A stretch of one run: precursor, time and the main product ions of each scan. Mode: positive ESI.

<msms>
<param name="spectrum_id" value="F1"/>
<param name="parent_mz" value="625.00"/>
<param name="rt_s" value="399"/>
<mz_array>115.055 266.192 268.206 270.223 272.237 284.238 329.136 389.194 461.142 599.174</mz_array>
<intensity_array>507 807 682 624 817 538 602 623 962 1000</intensity_array>
</msms>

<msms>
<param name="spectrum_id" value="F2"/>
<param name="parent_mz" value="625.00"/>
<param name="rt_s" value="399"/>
<mz_array>265.107 266.192 268.207 270.222 272.237 284.238 329.137 389.194 461.142 599.174</mz_array>
<intensity_array>485 627 743 590 922 545 758 552 1000 665</intensity_array>
</msms>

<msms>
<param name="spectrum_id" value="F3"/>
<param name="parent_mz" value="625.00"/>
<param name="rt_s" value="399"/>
<mz_array>254.191 266.191 268.206 270.222 272.237 284.237 329.137 337.237 447.292 461.142</mz_array>
<intensity_array>475 504 778 649 1000 558 682 477 510 831</intensity_array>
</msms>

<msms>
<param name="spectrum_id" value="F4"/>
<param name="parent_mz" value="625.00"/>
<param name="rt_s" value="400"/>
<mz_array>254.192 268.207 270.222 272.237 284.237 337.237 447.293 461.142 469.330 487.340</mz_array>
<intensity_array>430 539 471 1000 412 648 531 448 962 493</intensity_array>
</msms>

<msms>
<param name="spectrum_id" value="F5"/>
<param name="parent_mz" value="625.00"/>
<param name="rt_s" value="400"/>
<mz_array>254.191 270.222 272.238 336.157 337.238 447.293 451.321 469.331 470.335 487.342</mz_array>
<intensity_array>282 262 681 649 411 385 324 1000 297 445</intensity_array>
</msms>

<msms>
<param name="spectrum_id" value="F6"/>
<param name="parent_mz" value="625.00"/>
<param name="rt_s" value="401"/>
<mz_array>254.191 272.238 336.158 337.238 447.293 451.320 469.331 470.335 485.288 487.342</mz_array>
<intensity_array>237 648 1000 303 401 312 921 261 252 412</intensity_array>
</msms>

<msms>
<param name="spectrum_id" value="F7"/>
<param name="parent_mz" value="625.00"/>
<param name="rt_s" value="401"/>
<mz_array>272.238 282.222 336.158 337.161 447.293 451.320 469.331 470.334 485.288 487.342</mz_array>
<intensity_array>517 171 1000 206 342 200 602 172 220 272</intensity_array>
</msms>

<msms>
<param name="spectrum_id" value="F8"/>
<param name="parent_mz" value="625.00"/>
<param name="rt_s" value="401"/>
<mz_array>270.222 272.238 282.222 284.238 336.158 337.162 447.293 469.332 485.288 487.342</mz_array>
<intensity_array>169 506 297 160 1000 205 466 449 232 201</intensity_array>
</msms>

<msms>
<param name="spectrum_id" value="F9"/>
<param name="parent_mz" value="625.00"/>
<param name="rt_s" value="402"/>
<mz_array>270.222 272.237 282.222 284.237 336.157 337.161 447.292 469.331 485.287 487.342</mz_array>
<intensity_array>228 615 528 255 1000 215 816 438 276 202</intensity_array>
</msms>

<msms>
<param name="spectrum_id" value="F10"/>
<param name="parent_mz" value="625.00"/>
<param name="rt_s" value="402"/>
<mz_array>152.069 270.222 272.238 282.222 284.237 336.157 447.293 469.331 485.288 487.341</mz_array>
<intensity_array>239 238 554 431 265 556 1000 507 214 237</intensity_array>
</msms>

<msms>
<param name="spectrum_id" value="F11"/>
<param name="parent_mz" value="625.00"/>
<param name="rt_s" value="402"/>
<mz_array>152.070 205.159 272.238 282.222 284.237 447.293 451.321 469.331 470.335 487.342</mz_array>
<intensity_array>305 220 363 201 211 802 340 1000 311 445</intensity_array>
</msms>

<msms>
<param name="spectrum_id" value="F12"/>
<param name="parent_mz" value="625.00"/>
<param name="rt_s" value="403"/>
<mz_array>152.070 205.159 447.293 451.321 469.332 470.335 487.342 552.240 591.368 601.374</mz_array>
<intensity_array>222 194 318 322 1000 308 424 138 169 202</intensity_array>
</msms>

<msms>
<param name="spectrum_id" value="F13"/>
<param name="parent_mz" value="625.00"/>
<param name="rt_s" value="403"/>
<mz_array>152.070 205.159 447.293 451.321 469.331 470.335 487.342 488.346 591.369 601.374</mz_array>
<intensity_array>168 192 180 330 1000 303 433 126 175 197</intensity_array>
</msms>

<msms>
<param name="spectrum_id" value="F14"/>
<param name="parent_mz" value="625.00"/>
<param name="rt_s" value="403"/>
<mz_array>152.070 205.159 447.293 451.321 469.331 470.335 487.342 488.346 591.368 601.374</mz_array>
<intensity_array>149 193 148 334 1000 311 432 133 183 215</intensity_array>
</msms>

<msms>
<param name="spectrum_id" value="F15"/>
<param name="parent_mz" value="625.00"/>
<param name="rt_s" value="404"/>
<mz_array>205.159 433.310 447.293 451.321 469.332 470.335 487.342 488.345 591.368 601.374</mz_array>
<intensity_array>178 125 158 328 1000 302 438 128 179 206</intensity_array>
</msms>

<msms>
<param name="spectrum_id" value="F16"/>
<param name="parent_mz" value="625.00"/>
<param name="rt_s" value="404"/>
<mz_array>205.159 359.219 447.293 451.321 469.332 470.335 487.342 591.369 601.373 619.384</mz_array>
<intensity_array>190 160 221 322 1000 305 443 185 207 128</intensity_array>
</msms>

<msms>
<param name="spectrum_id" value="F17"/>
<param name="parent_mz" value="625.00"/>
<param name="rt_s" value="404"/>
<mz_array>205.159 359.219 447.293 451.321 469.331 470.335 487.342 488.346 591.368 601.373</mz_array>
<intensity_array>187 347 362 325 1000 301 447 135 182 196</intensity_array>
</msms>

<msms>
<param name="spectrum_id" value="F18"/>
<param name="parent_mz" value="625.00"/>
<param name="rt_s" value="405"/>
<mz_array>205.159 272.237 331.236 359.219 447.293 451.321 454.221 469.332 470.335 487.342</mz_array>
<intensity_array>191 248 213 639 686 312 210 1000 308 455</intensity_array>
</msms>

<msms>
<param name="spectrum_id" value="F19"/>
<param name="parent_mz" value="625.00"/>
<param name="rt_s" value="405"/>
<mz_array>272.238 287.173 331.236 359.219 447.293 451.320 454.220 469.331 470.335 487.342</mz_array>
<intensity_array>395 265 297 708 1000 276 257 903 267 391</intensity_array>
</msms>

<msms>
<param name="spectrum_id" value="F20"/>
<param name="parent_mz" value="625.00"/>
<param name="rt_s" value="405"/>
<mz_array>272.238 284.238 287.174 359.219 409.221 447.293 451.320 469.331 470.335 487.340</mz_array>
<intensity_array>450 275 402 395 305 1000 301 916 280 420</intensity_array>
</msms>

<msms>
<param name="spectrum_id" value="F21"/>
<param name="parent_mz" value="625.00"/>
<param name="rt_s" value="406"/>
<mz_array>272.238 284.238 287.174 409.222 447.293 451.321 469.331 470.334 487.338 542.257</mz_array>
<intensity_array>382 260 366 375 829 320 1000 303 460 215</intensity_array>
</msms>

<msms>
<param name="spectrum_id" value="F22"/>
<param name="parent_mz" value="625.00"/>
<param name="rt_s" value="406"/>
<mz_array>272.238 284.238 287.173 409.223 447.293 451.320 469.331 470.334 487.325 511.158</mz_array>
<intensity_array>418 305 301 406 727 314 1000 299 792 388</intensity_array>
</msms>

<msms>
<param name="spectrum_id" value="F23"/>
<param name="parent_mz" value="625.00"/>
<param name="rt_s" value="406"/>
<mz_array>265.108 272.238 284.238 409.222 447.294 469.331 487.325 511.158 512.161 521.255</mz_array>
<intensity_array>437 368 274 235 532 618 245 1000 254 262</intensity_array>
</msms>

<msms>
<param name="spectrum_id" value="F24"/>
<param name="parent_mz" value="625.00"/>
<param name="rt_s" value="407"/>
<mz_array>149.024 207.066 265.108 272.238 284.238 447.293 469.331 511.158 512.162 521.254</mz_array>
<intensity_array>184 146 387 177 128 203 169 1000 256 104</intensity_array>
</msms>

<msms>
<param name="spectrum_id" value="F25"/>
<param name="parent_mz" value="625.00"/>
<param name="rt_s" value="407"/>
<mz_array>149.024 207.066 265.108 272.237 284.238 447.293 469.330 511.158 511.271 512.161</mz_array>
<intensity_array>172 135 373 115 74 109 63 1000 68 252</intensity_array>
</msms>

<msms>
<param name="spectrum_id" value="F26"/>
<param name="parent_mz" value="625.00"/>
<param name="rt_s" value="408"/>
<mz_array>149.024 207.066 265.108 266.111 272.238 284.238 447.293 511.158 511.271 512.161</mz_array>
<intensity_array>181 129 379 56 100 64 70 1000 62 254</intensity_array>
</msms>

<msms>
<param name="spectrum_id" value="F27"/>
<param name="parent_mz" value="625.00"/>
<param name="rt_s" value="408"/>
<mz_array>149.024 207.066 265.108 272.238 284.238 329.137 359.217 381.179 511.158 512.161</mz_array>
<intensity_array>169 131 375 110 69 59 112 67 1000 248</intensity_array>
</msms>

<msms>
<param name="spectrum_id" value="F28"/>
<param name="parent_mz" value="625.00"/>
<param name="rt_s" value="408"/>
<mz_array>149.024 207.066 265.108 272.238 284.238 341.209 359.219 381.179 511.158 512.162</mz_array>
<intensity_array>155 138 351 146 88 95 383 97 1000 252</intensity_array>
</msms>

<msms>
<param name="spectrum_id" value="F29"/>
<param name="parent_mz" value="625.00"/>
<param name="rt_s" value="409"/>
<mz_array>149.023 207.065 265.107 272.238 284.237 341.209 359.219 360.223 511.157 512.161</mz_array>
<intensity_array>170 159 348 181 124 219 976 197 1000 244</intensity_array>
</msms>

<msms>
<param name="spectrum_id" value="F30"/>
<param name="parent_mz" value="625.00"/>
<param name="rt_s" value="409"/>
<mz_array>149.024 207.066 265.108 272.237 284.238 341.209 359.220 360.223 511.158 512.161</mz_array>
<intensity_array>121 144 232 129 98 224 1000 209 732 176</intensity_array>
</msms>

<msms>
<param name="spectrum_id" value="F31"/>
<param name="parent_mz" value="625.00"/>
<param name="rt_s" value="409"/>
<mz_array>149.024 207.065 265.108 272.237 284.238 341.209 359.220 360.223 511.158 512.162</mz_array>
<intensity_array>147 200 269 147 107 222 1000 208 897 222</intensity_array>
</msms>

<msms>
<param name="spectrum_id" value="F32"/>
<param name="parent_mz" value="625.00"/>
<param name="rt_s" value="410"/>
<mz_array>149.024 207.066 265.108 272.238 341.208 359.219 360.223 438.225 511.158 512.162</mz_array>
<intensity_array>171 226 296 138 150 650 132 133 1000 254</intensity_array>
</msms>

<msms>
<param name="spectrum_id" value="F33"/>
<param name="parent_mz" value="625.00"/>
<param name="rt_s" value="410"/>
<mz_array>149.024 207.066 265.108 272.238 284.238 359.219 436.210 438.225 511.158 512.161</mz_array>
<intensity_array>164 225 294 128 104 325 143 147 1000 244</intensity_array>
</msms>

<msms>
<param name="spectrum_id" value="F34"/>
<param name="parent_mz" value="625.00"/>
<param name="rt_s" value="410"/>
<mz_array>149.024 152.070 207.066 265.108 272.238 359.218 436.209 438.226 511.158 512.162</mz_array>
<intensity_array>165 138 223 294 146 172 141 158 1000 247</intensity_array>
</msms>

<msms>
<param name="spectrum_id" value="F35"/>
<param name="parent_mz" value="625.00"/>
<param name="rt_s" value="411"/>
<mz_array>134.060 149.024 152.070 207.066 265.107 272.238 284.238 438.225 511.158 512.162</mz_array>
<intensity_array>199 170 196 236 277 187 156 166 1000 253</intensity_array>
</msms>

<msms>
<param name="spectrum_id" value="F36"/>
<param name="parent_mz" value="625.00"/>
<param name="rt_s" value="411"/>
<mz_array>134.061 152.070 201.047 207.066 265.107 272.238 274.274 279.094 511.158 512.162</mz_array>
<intensity_array>293 276 217 247 278 248 224 210 1000 242</intensity_array>
</msms>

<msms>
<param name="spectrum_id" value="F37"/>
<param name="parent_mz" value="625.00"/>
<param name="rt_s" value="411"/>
<mz_array>134.060 149.024 152.070 207.066 265.108 272.237 274.274 284.238 511.158 512.161</mz_array>
<intensity_array>421 225 348 306 292 281 812 226 1000 257</intensity_array>
</msms>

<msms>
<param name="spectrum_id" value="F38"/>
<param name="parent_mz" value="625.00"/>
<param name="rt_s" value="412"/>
<mz_array>134.060 149.024 152.070 207.066 265.108 272.237 274.274 275.278 453.116 511.158</mz_array>
<intensity_array>246 232 204 244 201 164 1000 174 225 626</intensity_array>
</msms>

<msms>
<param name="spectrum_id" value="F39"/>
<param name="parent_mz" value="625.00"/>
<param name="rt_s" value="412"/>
<mz_array>134.060 149.024 152.070 207.066 265.107 272.237 274.274 275.278 453.115 511.157</mz_array>
<intensity_array>146 300 134 274 193 133 1000 174 409 493</intensity_array>
</msms>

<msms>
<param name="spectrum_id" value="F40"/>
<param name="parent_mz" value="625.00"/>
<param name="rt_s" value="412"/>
<mz_array>149.024 207.066 265.108 274.274 275.278 297.040 355.082 453.116 454.119 511.158</mz_array>
<intensity_array>516 394 244 1000 169 238 219 812 185 487</intensity_array>
</msms>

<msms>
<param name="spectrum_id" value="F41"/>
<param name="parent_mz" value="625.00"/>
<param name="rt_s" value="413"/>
<mz_array>149.024 189.055 207.066 265.108 274.275 297.040 355.081 453.116 454.119 511.158</mz_array>
<intensity_array>563 173 388 206 555 282 243 1000 222 292</intensity_array>
</msms>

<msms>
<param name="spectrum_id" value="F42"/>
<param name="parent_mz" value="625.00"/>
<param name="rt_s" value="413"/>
<mz_array>149.024 189.055 207.066 265.108 274.275 297.040 355.082 413.124 453.116 454.119</mz_array>
<intensity_array>536 159 359 154 252 287 242 163 1000 230</intensity_array>
</msms>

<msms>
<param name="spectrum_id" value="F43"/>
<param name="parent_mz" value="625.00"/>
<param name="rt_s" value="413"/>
<mz_array>149.024 189.055 207.066 274.274 297.040 355.082 413.124 453.116 454.119 513.283</mz_array>
<intensity_array>513 145 335 127 263 241 159 1000 227 125</intensity_array>
</msms>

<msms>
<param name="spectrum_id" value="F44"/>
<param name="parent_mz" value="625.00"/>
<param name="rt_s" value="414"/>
<mz_array>149.024 189.055 207.066 297.040 355.082 413.123 438.225 453.116 454.119 513.283</mz_array>
<intensity_array>521 140 349 264 242 162 182 1000 215 160</intensity_array>
</msms>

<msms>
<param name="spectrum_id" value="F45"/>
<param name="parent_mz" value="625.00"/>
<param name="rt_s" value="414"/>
<mz_array>115.055 127.054 149.024 207.066 297.040 327.142 355.081 438.226 453.116 454.119</mz_array>
<intensity_array>201 264 542 396 264 203 221 306 1000 215</intensity_array>
</msms>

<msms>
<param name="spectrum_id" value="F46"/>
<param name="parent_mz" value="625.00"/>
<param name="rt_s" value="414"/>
<mz_array>115.054 127.054 149.024 173.060 207.066 327.142 438.226 453.116 453.335 511.158</mz_array>
<intensity_array>395 541 591 292 489 628 490 1000 283 434</intensity_array>
</msms>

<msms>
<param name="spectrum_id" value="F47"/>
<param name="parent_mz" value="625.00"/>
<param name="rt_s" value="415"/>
<mz_array>115.055 127.055 149.024 173.060 207.066 327.142 438.226 453.116 453.335 511.158</mz_array>
<intensity_array>309 396 461 222 367 1000 353 708 218 400</intensity_array>
</msms>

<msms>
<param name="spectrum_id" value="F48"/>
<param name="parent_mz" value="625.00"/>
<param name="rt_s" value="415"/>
<mz_array>115.055 127.055 149.024 207.066 297.040 327.142 328.145 438.226 453.116 511.158</mz_array>
<intensity_array>140 192 367 266 147 1000 142 197 619 205</intensity_array>
</msms>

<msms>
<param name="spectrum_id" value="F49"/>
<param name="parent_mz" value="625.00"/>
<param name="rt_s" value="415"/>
<mz_array>149.024 207.066 297.040 327.142 328.146 349.124 355.082 438.226 453.116 454.119</mz_array>
<intensity_array>399 263 170 1000 149 110 151 176 669 142</intensity_array>
</msms>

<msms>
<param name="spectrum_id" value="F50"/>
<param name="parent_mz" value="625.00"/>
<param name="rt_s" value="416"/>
<mz_array>149.024 207.066 297.040 327.142 328.146 349.124 355.082 438.225 453.116 454.119</mz_array>
<intensity_array>459 289 203 1000 141 119 172 193 817 179</intensity_array>
</msms>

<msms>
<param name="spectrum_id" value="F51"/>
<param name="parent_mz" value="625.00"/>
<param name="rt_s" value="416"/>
<mz_array>149.024 207.066 272.238 284.238 297.040 327.142 355.082 438.226 453.116 454.119</mz_array>
<intensity_array>569 358 162 146 237 1000 225 277 972 203</intensity_array>
</msms>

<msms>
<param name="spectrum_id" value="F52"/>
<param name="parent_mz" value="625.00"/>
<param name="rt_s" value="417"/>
<mz_array>149.024 207.066 272.238 297.040 327.142 355.082 438.226 453.116 454.119 469.331</mz_array>
<intensity_array>588 363 226 257 746 224 331 1000 209 232</intensity_array>
</msms>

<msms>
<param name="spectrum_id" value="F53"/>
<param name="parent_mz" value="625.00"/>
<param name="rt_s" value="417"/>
<mz_array>134.060 149.024 207.066 272.237 297.040 327.142 359.223 438.225 453.116 469.330</mz_array>
<intensity_array>266 615 371 275 251 395 353 376 1000 237</intensity_array>
</msms>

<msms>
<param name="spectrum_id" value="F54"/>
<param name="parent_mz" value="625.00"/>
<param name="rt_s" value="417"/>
<mz_array>134.061 149.024 152.069 207.066 272.238 284.238 336.157 359.222 438.225 453.116</mz_array>
<intensity_array>396 634 283 370 272 264 308 517 411 1000</intensity_array>
</msms>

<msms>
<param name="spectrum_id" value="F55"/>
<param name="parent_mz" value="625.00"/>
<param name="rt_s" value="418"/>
<mz_array>134.060 149.024 152.070 173.133 207.066 272.238 336.157 359.223 438.225 453.116</mz_array>
<intensity_array>591 595 395 355 363 311 358 611 487 1000</intensity_array>
</msms>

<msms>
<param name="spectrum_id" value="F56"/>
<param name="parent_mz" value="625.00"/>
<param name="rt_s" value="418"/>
<mz_array>134.060 149.023 152.070 173.132 225.197 359.222 388.212 438.225 453.116 513.284</mz_array>
<intensity_array>1000 526 697 416 593 660 498 708 884 397</intensity_array>
</msms>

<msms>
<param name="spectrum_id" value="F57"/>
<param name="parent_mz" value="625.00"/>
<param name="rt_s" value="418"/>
<mz_array>100.113 134.061 143.118 152.071 225.197 359.223 388.212 438.226 453.117 513.284</mz_array>
<intensity_array>345 1000 260 711 763 345 554 530 342 535</intensity_array>
</msms>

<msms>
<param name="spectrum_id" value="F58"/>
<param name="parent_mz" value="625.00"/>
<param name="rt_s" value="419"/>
<mz_array>84.082 100.113 134.060 143.118 152.071 225.197 272.237 388.212 438.226 513.283</mz_array>
<intensity_array>219 365 1000 267 731 846 195 552 411 625</intensity_array>
</msms>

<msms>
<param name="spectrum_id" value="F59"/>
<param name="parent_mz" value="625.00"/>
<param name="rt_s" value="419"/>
<mz_array>100.113 134.060 143.118 152.071 225.197 375.215 388.212 438.225 513.284 620.395</mz_array>
<intensity_array>350 1000 256 775 776 245 454 328 649 309</intensity_array>
</msms>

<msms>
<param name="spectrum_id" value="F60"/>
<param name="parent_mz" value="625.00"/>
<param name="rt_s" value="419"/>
<mz_array>100.112 134.060 152.071 225.196 375.215 388.213 438.226 469.331 513.283 620.394</mz_array>
<intensity_array>233 1000 835 492 426 267 283 298 459 484</intensity_array>
</msms>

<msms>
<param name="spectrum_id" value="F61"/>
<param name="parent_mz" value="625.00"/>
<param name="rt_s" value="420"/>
<mz_array>134.061 152.071 225.197 341.209 375.215 438.226 469.331 513.284 620.395 621.399</mz_array>
<intensity_array>1000 833 282 399 536 222 345 278 595 238</intensity_array>
</msms>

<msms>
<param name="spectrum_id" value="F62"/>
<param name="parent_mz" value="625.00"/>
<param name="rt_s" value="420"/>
<mz_array>134.061 152.071 341.210 375.215 438.226 451.320 469.331 513.286 620.395 621.399</mz_array>
<intensity_array>1000 879 794 646 239 240 408 194 630 260</intensity_array>
</msms>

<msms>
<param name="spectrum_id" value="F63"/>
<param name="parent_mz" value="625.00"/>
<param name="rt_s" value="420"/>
<mz_array>134.061 152.071 341.209 342.213 375.215 436.210 438.226 453.336 469.329 620.395</mz_array>
<intensity_array>749 706 1000 205 480 258 219 298 318 442</intensity_array>
</msms>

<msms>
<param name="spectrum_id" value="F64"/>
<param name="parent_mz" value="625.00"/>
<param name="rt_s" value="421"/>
<mz_array>134.060 152.070 207.175 341.209 375.214 436.210 438.225 453.337 471.347 620.394</mz_array>
<intensity_array>530 547 225 1000 329 306 229 717 359 245</intensity_array>
</msms>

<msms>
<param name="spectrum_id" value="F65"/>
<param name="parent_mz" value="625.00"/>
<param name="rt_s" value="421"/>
<mz_array>134.060 152.070 207.175 341.210 357.203 435.326 438.226 453.337 454.340 471.347</mz_array>
<intensity_array>386 438 318 727 298 298 237 1000 302 487</intensity_array>
</msms>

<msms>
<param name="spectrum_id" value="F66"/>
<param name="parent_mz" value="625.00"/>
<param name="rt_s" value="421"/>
<mz_array>134.061 152.071 207.175 341.210 357.205 435.327 438.226 453.337 454.341 471.347</mz_array>
<intensity_array>351 362 292 441 726 285 242 1000 289 485</intensity_array>
</msms>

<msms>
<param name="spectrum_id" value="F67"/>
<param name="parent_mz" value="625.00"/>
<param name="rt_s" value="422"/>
<mz_array>134.060 152.070 207.175 341.210 357.204 358.208 373.197 438.226 453.337 471.347</mz_array>
<intensity_array>258 234 165 207 1000 206 174 197 539 259</intensity_array>
</msms>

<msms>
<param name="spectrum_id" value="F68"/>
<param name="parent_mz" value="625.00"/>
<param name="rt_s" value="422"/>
<mz_array>116.070 134.060 152.070 270.243 341.210 357.204 358.208 373.198 438.227 453.337</mz_array>
<intensity_array>117 190 149 185 141 1000 206 124 139 215</intensity_array>
</msms>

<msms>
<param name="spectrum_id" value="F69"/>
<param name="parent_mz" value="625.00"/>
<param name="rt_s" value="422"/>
<mz_array>116.071 134.061 152.070 270.243 341.211 357.205 358.208 438.227 453.337 472.233</mz_array>
<intensity_array>125 138 116 183 153 1000 206 137 98 117</intensity_array>
</msms>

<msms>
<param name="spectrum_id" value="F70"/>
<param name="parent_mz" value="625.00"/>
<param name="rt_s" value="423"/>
<mz_array>116.070 134.061 152.070 270.242 330.265 341.210 357.204 358.208 438.226 472.232</mz_array>
<intensity_array>126 127 112 203 95 209 1000 207 171 134</intensity_array>
</msms>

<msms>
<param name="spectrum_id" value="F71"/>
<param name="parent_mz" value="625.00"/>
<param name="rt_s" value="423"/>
<mz_array>152.069 270.241 341.209 357.204 358.208 429.189 438.225 469.330 472.232 601.373</mz_array>
<intensity_array>160 189 285 1000 203 139 251 242 142 156</intensity_array>
</msms>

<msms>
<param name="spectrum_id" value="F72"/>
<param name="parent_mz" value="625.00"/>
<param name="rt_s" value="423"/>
<mz_array>152.070 341.210 343.189 357.204 429.190 438.226 451.321 469.331 601.374 619.386</mz_array>
<intensity_array>300 352 346 1000 334 484 357 687 442 250</intensity_array>
</msms>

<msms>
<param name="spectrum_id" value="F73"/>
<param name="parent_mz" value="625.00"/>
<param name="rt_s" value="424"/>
<mz_array>152.070 240.233 343.189 357.204 429.190 438.225 451.322 469.332 601.374 619.384</mz_array>
<intensity_array>407 825 610 662 495 712 526 1000 659 383</intensity_array>
</msms>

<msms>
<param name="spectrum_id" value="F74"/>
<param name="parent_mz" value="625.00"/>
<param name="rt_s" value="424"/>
<mz_array>152.070 240.233 241.235 343.189 373.200 429.189 438.226 451.321 469.330 601.373</mz_array>
<intensity_array>226 1000 161 297 187 210 396 208 378 270</intensity_array>
</msms>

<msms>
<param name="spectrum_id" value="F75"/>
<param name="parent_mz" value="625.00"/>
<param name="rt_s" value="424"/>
<mz_array>152.069 240.233 241.236 284.238 286.253 343.188 373.199 438.226 469.331 601.373</mz_array>
<intensity_array>112 1000 176 91 92 123 143 230 144 102</intensity_array>
</msms>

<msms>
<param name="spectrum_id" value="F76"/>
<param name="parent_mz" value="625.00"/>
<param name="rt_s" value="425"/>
<mz_array>152.069 240.233 241.236 271.207 284.237 286.254 365.278 373.199 438.226 454.220</mz_array>
<intensity_array>81 1000 173 74 71 70 67 145 202 103</intensity_array>
</msms>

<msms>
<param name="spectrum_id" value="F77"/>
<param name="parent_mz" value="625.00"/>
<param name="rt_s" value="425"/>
<mz_array>134.060 152.069 240.233 241.236 271.208 284.238 286.254 373.199 438.226 454.221</mz_array>
<intensity_array>75 80 1000 160 77 79 84 189 240 234</intensity_array>
</msms>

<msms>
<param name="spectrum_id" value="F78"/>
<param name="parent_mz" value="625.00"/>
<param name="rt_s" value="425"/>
<mz_array>152.070 240.233 241.236 284.238 286.253 373.200 438.226 454.221 455.225 510.274</mz_array>
<intensity_array>136 1000 164 123 128 275 390 584 150 116</intensity_array>
</msms>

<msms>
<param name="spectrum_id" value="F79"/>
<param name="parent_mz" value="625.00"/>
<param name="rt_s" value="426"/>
<mz_array>152.069 222.128 240.233 284.238 286.253 297.148 373.199 438.225 454.220 455.224</mz_array>
<intensity_array>193 160 737 161 195 200 267 568 1000 254</intensity_array>
</msms>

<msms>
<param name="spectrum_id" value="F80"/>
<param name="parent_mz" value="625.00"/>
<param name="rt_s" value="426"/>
<mz_array>91.055 152.069 222.128 240.233 286.253 297.147 373.200 438.226 454.220 455.223</mz_array>
<intensity_array>192 217 247 346 234 399 198 652 1000 264</intensity_array>
</msms>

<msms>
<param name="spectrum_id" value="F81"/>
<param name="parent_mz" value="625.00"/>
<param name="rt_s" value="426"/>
<mz_array>91.054 152.070 222.128 286.254 297.147 309.132 438.226 439.231 454.220 455.225</mz_array>
<intensity_array>300 291 426 349 887 268 972 257 1000 263</intensity_array>
</msms>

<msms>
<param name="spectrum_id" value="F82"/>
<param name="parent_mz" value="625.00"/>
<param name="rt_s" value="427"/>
<mz_array>91.055 152.070 222.129 236.144 286.254 297.147 309.132 438.226 439.230 454.220</mz_array>
<intensity_array>292 247 418 178 301 878 232 1000 251 526</intensity_array>
</msms>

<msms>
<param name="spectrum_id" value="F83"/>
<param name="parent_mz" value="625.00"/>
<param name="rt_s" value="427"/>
<mz_array>91.055 152.069 222.129 236.144 286.254 297.147 438.226 439.230 454.218 511.269</mz_array>
<intensity_array>193 155 277 146 235 626 1000 273 219 174</intensity_array>
</msms>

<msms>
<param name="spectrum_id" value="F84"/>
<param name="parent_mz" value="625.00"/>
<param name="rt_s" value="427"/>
<mz_array>91.055 152.069 222.128 236.144 286.253 297.147 394.201 438.226 439.230 511.269</mz_array>
<intensity_array>86 78 139 92 140 257 139 1000 255 140</intensity_array>
</msms>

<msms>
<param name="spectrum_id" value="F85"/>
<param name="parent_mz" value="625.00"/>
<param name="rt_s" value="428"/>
<mz_array>152.069 222.128 236.144 286.253 297.147 394.199 438.226 439.229 511.269 529.271</mz_array>
<intensity_array>41 58 50 88 95 119 1000 253 91 45</intensity_array>
</msms>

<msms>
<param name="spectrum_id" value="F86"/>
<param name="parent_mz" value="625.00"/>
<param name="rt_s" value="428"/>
<mz_array>286.253 394.200 438.225 439.229 511.269</mz_array>
<intensity_array>67 116 1000 249 54</intensity_array>
</msms>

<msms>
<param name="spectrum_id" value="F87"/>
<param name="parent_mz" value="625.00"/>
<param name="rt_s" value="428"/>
<mz_array>152.069 286.253 375.214 394.199 438.225 439.229</mz_array>
<intensity_array>42 67 44 120 1000 246</intensity_array>
</msms>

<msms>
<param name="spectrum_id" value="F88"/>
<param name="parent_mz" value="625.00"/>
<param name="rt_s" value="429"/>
<mz_array>84.960 134.060 152.070 256.264 279.094 286.253 375.214 394.199 438.225 439.229</mz_array>
<intensity_array>44 54 87 49 44 101 87 125 1000 255</intensity_array>
</msms>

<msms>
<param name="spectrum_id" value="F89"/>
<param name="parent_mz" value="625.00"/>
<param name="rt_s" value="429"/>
<mz_array>134.060 152.070 254.191 286.253 335.221 375.214 394.200 395.159 438.225 439.229</mz_array>
<intensity_array>123 192 80 165 87 175 127 106 1000 258</intensity_array>
</msms>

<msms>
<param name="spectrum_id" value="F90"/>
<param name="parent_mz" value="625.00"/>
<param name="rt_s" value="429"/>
<mz_array>134.061 152.071 254.191 286.254 345.204 375.214 395.162 436.209 438.225 439.229</mz_array>
<intensity_array>271 415 159 284 215 292 187 180 1000 256</intensity_array>
</msms>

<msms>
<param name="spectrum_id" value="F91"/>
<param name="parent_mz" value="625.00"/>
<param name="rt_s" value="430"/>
<mz_array>134.060 152.070 254.191 286.253 335.221 345.204 375.215 436.210 438.226 439.229</mz_array>
<intensity_array>472 691 309 460 263 611 352 723 1000 259</intensity_array>
</msms>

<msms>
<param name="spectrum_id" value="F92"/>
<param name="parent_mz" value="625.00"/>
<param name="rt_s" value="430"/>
<mz_array>134.061 152.070 254.191 286.254 339.194 341.209 345.204 436.210 437.214 438.225</mz_array>
<intensity_array>382 491 225 381 225 240 617 1000 267 581</intensity_array>
</msms>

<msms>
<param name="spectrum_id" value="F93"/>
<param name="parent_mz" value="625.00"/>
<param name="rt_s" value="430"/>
<mz_array>134.060 152.070 286.254 298.253 339.192 341.209 345.204 436.210 437.215 438.225</mz_array>
<intensity_array>330 377 305 194 197 261 519 1000 274 442</intensity_array>
</msms>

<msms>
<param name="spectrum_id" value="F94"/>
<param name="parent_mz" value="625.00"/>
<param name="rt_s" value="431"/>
<mz_array>134.060 152.070 214.254 286.254 339.192 341.209 345.205 436.210 437.214 438.225</mz_array>
<intensity_array>446 413 257 337 209 292 400 1000 268 469</intensity_array>
</msms>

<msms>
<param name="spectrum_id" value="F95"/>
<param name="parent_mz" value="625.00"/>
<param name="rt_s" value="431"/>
<mz_array>134.061 152.070 214.254 286.254 341.209 345.204 436.210 438.226 454.220 502.225</mz_array>
<intensity_array>743 565 1000 429 327 305 910 612 356 318</intensity_array>
</msms>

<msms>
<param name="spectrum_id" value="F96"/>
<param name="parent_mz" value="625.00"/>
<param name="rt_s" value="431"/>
<mz_array>105.034 134.060 152.070 214.254 240.067 286.253 353.159 436.210 438.225 454.220</mz_array>
<intensity_array>269 425 344 1000 158 287 165 298 356 302</intensity_array>
</msms>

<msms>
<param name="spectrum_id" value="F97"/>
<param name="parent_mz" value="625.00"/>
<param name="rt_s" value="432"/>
<mz_array>105.034 134.060 152.070 214.253 240.066 286.253 331.153 438.226 454.221 485.301</mz_array>
<intensity_array>324 342 276 1000 214 247 159 296 253 234</intensity_array>
</msms>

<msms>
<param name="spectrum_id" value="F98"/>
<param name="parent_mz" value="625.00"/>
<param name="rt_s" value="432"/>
<mz_array>105.034 134.060 152.071 214.254 240.067 286.253 438.226 454.220 485.301 486.230</mz_array>
<intensity_array>483 461 444 1000 340 299 351 281 570 299</intensity_array>
</msms>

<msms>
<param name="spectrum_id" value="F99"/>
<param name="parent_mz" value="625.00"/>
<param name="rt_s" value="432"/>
<mz_array>105.034 134.061 152.071 214.254 240.067 438.225 485.302 486.229 513.269 543.343</mz_array>
<intensity_array>418 1000 939 644 300 320 807 325 519 343</intensity_array>
</msms>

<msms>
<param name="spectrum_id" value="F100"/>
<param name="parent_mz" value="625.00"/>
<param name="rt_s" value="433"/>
<mz_array>134.060 152.071 214.253 438.226 454.220 485.301 487.341 513.268 543.343 620.394</mz_array>
<intensity_array>1000 962 141 124 178 330 115 362 140 136</intensity_array>
</msms>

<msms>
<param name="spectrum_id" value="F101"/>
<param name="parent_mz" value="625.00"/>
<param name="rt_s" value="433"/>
<mz_array>134.060 135.064 152.071 153.074 454.220 469.330 485.301 487.341 513.267 620.394</mz_array>
<intensity_array>977 90 1000 93 189 105 135 132 254 163</intensity_array>
</msms>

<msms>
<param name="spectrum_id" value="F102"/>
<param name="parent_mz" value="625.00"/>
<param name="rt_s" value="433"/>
<mz_array>134.061 135.064 152.071 153.074 454.220 469.331 487.342 513.268 558.770 620.395</mz_array>
<intensity_array>963 92 1000 101 240 117 143 185 89 186</intensity_array>
</msms>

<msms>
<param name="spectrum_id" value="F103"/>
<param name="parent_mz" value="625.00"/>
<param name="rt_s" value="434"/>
<mz_array>134.060 135.064 152.071 153.074 454.220 469.331 487.342 513.268 558.770 620.394</mz_array>
<intensity_array>935 88 1000 99 323 115 140 124 87 185</intensity_array>
</msms>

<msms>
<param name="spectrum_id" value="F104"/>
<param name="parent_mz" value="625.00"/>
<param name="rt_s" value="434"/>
<mz_array>134.060 152.071 153.074 284.166 454.220 455.225 469.331 487.342 558.772 620.394</mz_array>
<intensity_array>964 1000 92 93 426 108 107 129 92 168</intensity_array>
</msms>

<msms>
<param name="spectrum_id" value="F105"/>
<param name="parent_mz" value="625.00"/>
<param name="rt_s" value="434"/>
<mz_array>134.060 152.071 284.166 299.184 438.226 454.220 455.225 469.331 487.341 620.395</mz_array>
<intensity_array>966 1000 110 108 163 519 135 99 116 158</intensity_array>
</msms>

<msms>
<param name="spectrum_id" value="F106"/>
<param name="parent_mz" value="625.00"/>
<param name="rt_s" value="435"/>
<mz_array>134.061 152.071 228.269 299.184 328.192 341.209 438.226 454.220 455.225 511.268</mz_array>
<intensity_array>1000 974 194 193 149 145 549 618 166 286</intensity_array>
</msms>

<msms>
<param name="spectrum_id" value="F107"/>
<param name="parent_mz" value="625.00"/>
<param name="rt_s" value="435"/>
<mz_array>134.061 152.071 228.269 299.183 341.209 394.200 438.226 439.229 454.219 511.268</mz_array>
<intensity_array>448 428 305 140 231 135 1000 260 297 339</intensity_array>
</msms>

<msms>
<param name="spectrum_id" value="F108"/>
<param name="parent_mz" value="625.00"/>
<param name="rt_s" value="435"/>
<mz_array>134.060 152.070 228.269 254.191 341.209 394.199 438.225 439.229 454.214 511.268</mz_array>
<intensity_array>139 135 212 74 198 128 1000 259 98 202</intensity_array>
</msms>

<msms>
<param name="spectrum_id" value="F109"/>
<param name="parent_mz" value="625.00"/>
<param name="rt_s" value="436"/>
<mz_array>134.061 152.070 228.269 236.144 341.210 394.199 438.226 439.229 511.268 513.283</mz_array>
<intensity_array>67 66 154 57 161 124 1000 250 128 67</intensity_array>
</msms>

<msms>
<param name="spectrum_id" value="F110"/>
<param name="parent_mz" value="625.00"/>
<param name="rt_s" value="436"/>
<mz_array>152.070 228.269 236.144 242.285 341.209 394.199 438.225 439.229 511.268 513.283</mz_array>
<intensity_array>55 114 57 55 144 120 1000 246 88 108</intensity_array>
</msms>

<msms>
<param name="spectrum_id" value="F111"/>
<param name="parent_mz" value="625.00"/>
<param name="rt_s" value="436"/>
<mz_array>134.061 152.069 228.269 242.285 341.209 394.200 438.225 439.229 511.268 513.283</mz_array>
<intensity_array>74 69 87 73 151 130 1000 247 80 181</intensity_array>
</msms>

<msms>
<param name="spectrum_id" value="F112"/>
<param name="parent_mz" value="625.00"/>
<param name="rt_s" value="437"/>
<mz_array>134.060 152.070 286.253 341.209 394.200 438.226 439.229 495.128 511.268 513.283</mz_array>
<intensity_array>150 122 120 219 137 1000 250 97 94 330</intensity_array>
</msms>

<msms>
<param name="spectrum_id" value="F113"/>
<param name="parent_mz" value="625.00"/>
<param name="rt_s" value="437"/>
<mz_array>134.060 152.070 286.253 298.253 341.209 438.226 439.230 495.127 513.282 617.315</mz_array>
<intensity_array>377 283 247 232 383 1000 257 424 529 166</intensity_array>
</msms>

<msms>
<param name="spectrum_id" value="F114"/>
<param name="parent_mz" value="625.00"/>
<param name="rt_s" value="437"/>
<mz_array>134.061 152.071 286.254 298.254 341.209 431.262 438.226 495.127 505.336 513.284</mz_array>
<intensity_array>588 442 408 404 504 302 664 1000 272 577</intensity_array>
</msms>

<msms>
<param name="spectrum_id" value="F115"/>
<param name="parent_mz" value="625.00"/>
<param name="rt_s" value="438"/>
<mz_array>134.061 152.070 286.253 298.253 341.209 431.262 495.127 496.130 505.334 513.283</mz_array>
<intensity_array>379 279 390 412 242 331 1000 241 428 575</intensity_array>
</msms>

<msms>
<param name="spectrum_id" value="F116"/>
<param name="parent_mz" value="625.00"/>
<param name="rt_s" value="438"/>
<mz_array>134.061 152.070 286.253 298.253 431.261 495.126 499.304 505.334 513.283 514.286</mz_array>
<intensity_array>319 259 486 391 442 873 232 599 1000 267</intensity_array>
</msms>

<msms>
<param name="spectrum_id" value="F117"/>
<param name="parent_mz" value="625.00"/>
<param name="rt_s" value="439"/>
<mz_array>134.061 152.069 279.094 286.254 298.253 431.261 495.126 505.334 513.283 514.286</mz_array>
<intensity_array>188 211 193 357 275 385 395 600 1000 294</intensity_array>
</msms>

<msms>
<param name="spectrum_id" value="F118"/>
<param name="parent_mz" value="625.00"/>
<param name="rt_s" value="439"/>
<mz_array>152.069 201.047 262.178 279.094 286.253 298.253 431.262 505.335 513.284 514.287</mz_array>
<intensity_array>177 186 304 205 339 241 396 686 1000 254</intensity_array>
</msms>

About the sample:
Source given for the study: cover crops
Material: root exudate
Setting: hydroponic
Method: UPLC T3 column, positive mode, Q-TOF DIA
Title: CoverCrop RootExudates LCMS/MS DIA
